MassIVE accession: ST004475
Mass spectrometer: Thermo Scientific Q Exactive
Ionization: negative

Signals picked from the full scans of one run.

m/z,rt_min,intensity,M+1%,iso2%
838.545,5.84,1.1e6,9,-
209.004,5.84,6.6e5,-,-
715.540,5.84,6.5e5,-,-
468.700,5.84,6.3e5,-,-
386.780,5.85,1.2e6,8,-
674.037,5.85,7.8e5,50,-
305.023,5.86,2.4e8,8,2
387.026,5.86,1.8e8,11,2
223.020,5.86,1.7e8,7,1
142.020,5.86,3.9e7,-,-
797.042,5.86,1.3e7,19,5
961.047,5.86,3.8e6,26,6
838.043,5.86,2.5e6,17,-
756.040,5.86,2.1e6,45,-
920.045,5.86,1.9e6,31,-
797.543,5.86,1.3e6,-,-
879.546,5.86,1.2e6,149,-
920.546,5.86,9.5e5,61,-
141.017,5.87,8.7e8,0,1
387.270,5.87,1.3e6,11,-
469.354,5.87,6.4e5,-,-
985.008,5.87,4.9e5,-,-
881.049,5.87,4.2e5,-,-
551.446,5.87,3.8e5,-,-
124.002,5.87,3.5e5,-,-
116.973,5.89,9.0e5,-,-
891.024,5.90,5.1e5,-,-
768.020,5.91,6.2e5,-,-
141.035,5.91,4.9e5,-,-
140.997,5.91,4.6e5,-,-
903.005,5.92,7.2e5,32,-
727.019,5.92,6.8e5,-,-
141.071,5.93,1.0e7,-,-
427.019,5.93,1.5e6,12,-
99.006,5.93,4.9e5,-,-
574.993,5.94,9.5e5,-,-
739.000,5.94,9.1e5,-,-
509.021,5.94,8.6e5,-,-
656.997,5.95,9.8e5,-,-
492.990,5.95,7.5e5,-,-
304.854,5.97,1.1e6,-,-
364.060,5.97,5.8e5,-,-
140.963,5.98,9.3e6,5,-
200.054,5.98,3.0e6,-,-
222.914,5.98,1.2e6,-,-
386.784,5.98,6.1e5,-,-
446.063,5.98,4.8e5,-,-
282.057,6.00,6.2e5,-,-
138.988,6.00,4.7e5,-,-
387.267,6.00,4.7e5,-,-
141.070,6.01,7.5e6,-,-
345.016,6.01,2.6e6,9,-
263.012,6.01,1.8e6,-,-
223.126,6.01,8.8e5,-,-
305.193,6.01,8.5e5,-,-
410.987,6.01,7.2e5,-,-
99.006,6.02,5.0e5,-,-
222.915,6.02,4.1e5,-,-
304.855,6.02,3.5e5,-,-
381.009,6.03,3.6e5,21,-
181.009,6.05,9.6e5,-,-
141.071,6.06,6.6e6,3,-
140.963,6.06,7.1e6,5,-
299.006,6.09,5.1e5,-,-
86.000,6.09,4.7e5,-,-
390.001,6.10,4.2e5,-,-
119.017,6.11,2.2e6,-,-
179.038,6.11,1.6e6,7,4
105.017,6.11,3.9e5,-,-
143.991,6.12,3.8e6,-,-
141.071,6.12,3.7e6,-,-
140.964,6.12,2.9e6,-,-
118.051,6.12,2.2e6,5,-
156.028,6.12,7.7e5,-,-
113.061,6.12,4.5e5,-,-
389.291,6.12,3.6e5,25,-
203.029,6.13,1.0e6,-,-
155.071,6.13,3.9e5,-,-
279.092,6.14,4.1e5,11,-
141.070,6.16,2.8e6,-,-
126.905,6.16,1.3e6,-,-
147.946,6.16,1.0e6,4,46
146.966,6.21,5.6e6,-,-
156.991,6.22,1.7e6,-,-
104.021,6.22,4.6e5,-,-
105.017,6.23,9.3e5,-,-
125.899,6.23,6.6e5,-,-
116.929,6.23,5.5e5,-,-
158.939,6.23,3.3e5,-,-
74.024,6.24,8.5e5,3,-
141.070,6.27,1.2e6,-,-
86.000,6.27,1.2e6,-,-
134.866,6.27,3.6e5,-,-
141.071,6.28,7.8e5,-,-
160.935,6.28,4.1e5,-,-
105.990,6.30,1.5e6,-,-
141.071,6.31,9.0e5,-,-
140.963,6.33,9.1e5,-,-
87.009,6.34,4.3e5,-,-
125.900,6.37,2.6e6,-,-
145.062,6.39,4.6e6,-,-
114.936,6.39,3.9e5,-,-
195.051,6.40,2.1e6,6,-
127.051,6.40,3.6e5,6,-
227.065,6.42,4.6e5,-,-
128.035,6.42,4.0e5,7,-
217.003,6.43,3.3e6,-,-
132.868,6.43,2.2e6,-,-
201.026,6.43,1.2e6,6,-
180.924,6.43,8.0e5,4,38
140.963,6.43,7.9e5,-,-
136.863,6.43,5.8e5,-,-
145.051,6.43,4.8e5,-,-
117.020,6.44,6.1e6,4,1
155.874,6.45,6.3e5,-,-
134.865,6.46,1.8e6,-,-
140.963,6.47,6.8e5,-,-
141.071,6.47,6.5e5,-,-
104.035,6.56,1.5e6,3,2
145.014,6.57,5.6e6,6,1
101.025,6.57,1.4e6,4,-
141.071,6.57,3.7e5,-,-
114.936,6.59,3.3e5,-,-
114.936,6.63,3.7e5,-,-
126.905,6.64,6.9e5,-,-
141.071,6.64,3.3e5,-,-
126.905,6.69,6.4e5,-,-
140.963,6.69,3.6e5,-,-
103.004,6.71,5.8e5,-,-
115.004,6.72,1.9e6,5,-
316.117,6.74,1.8e6,-,-
141.071,6.74,3.7e5,-,-
242.080,6.75,7.4e5,-,-
165.019,6.76,3.4e5,10,-
140.963,6.77,3.6e5,-,-
114.936,6.79,4.6e5,-,-
131.083,6.83,9.7e5,6,-
174.088,6.83,8.3e5,7,-
126.905,6.86,6.5e5,-,-
141.071,6.86,3.6e5,-,-
145.051,6.87,4.1e5,8,-
140.963,6.87,3.6e5,-,-
114.936,6.88,5.3e5,-,-
251.071,6.90,1.3e6,8,4
141.071,6.92,3.5e5,-,-
140.963,6.95,3.6e5,5,-
140.963,7.03,3.5e5,-,-
131.035,7.05,3.7e5,6,-
214.049,7.06,2.0e6,6,-
171.958,7.06,6.2e5,-,-
188.056,7.07,2.0e6,8,1
140.963,7.12,3.3e5,5,-
401.130,7.13,8.6e5,14,3
117.020,7.19,6.9e6,4,1
73.029,7.19,8.4e5,4,-
179.056,7.19,6.6e5,6,-
239.077,7.20,4.0e5,10,-
147.030,7.24,6.9e5,5,-
182.989,7.24,5.5e5,-,-
140.963,7.27,3.3e5,-,-
221.801,7.31,3.5e5,-,-
223.798,7.32,3.9e5,-,-
123.902,7.36,8.0e6,-,-
146.908,7.36,8.3e5,2,-
127.897,7.39,1.2e6,-,-
125.900,7.40,6.1e6,-,-
103.004,7.40,1.1e6,3,-
114.936,7.40,7.3e5,3,46
212.835,7.40,3.3e5,-,-
148.906,7.41,3.7e5,-,-
146.046,7.48,6.3e6,6,1
102.056,7.48,8.3e5,5,-
128.035,7.49,8.2e5,6,-
114.936,7.50,7.4e5,-,-
98.025,7.51,2.0e6,5,-
306.077,7.62,1.2e7,11,5
328.059,7.62,9.5e5,10,4
133.014,7.63,3.1e7,5,1
115.004,7.64,1.8e6,5,-
132.965,7.72,3.3e5,-,-
132.030,7.76,1.2e6,5,-
114.936,7.77,5.9e5,-,-
141.071,8.15,3.5e5,-,-
155.874,8.16,4.3e5,-,-
140.963,8.22,3.5e5,-,-
171.958,8.25,7.0e5,-,-
114.936,8.28,6.7e5,-,-
140.964,8.28,3.5e5,-,-
141.071,8.29,3.5e5,-,-
140.963,8.35,3.6e5,4,-
141.071,8.36,3.5e5,5,-
134.865,8.40,4.6e5,-,-
96.960,8.41,4.5e6,-,-
132.868,8.41,9.2e5,-,-
147.947,8.50,8.4e5,-,-
141.071,8.50,3.3e5,-,-
149.945,8.51,3.9e5,4,-
382.550,8.59,1.1e6,4,-
346.056,8.59,5.1e5,10,-
606.074,8.62,3.8e5,20,4
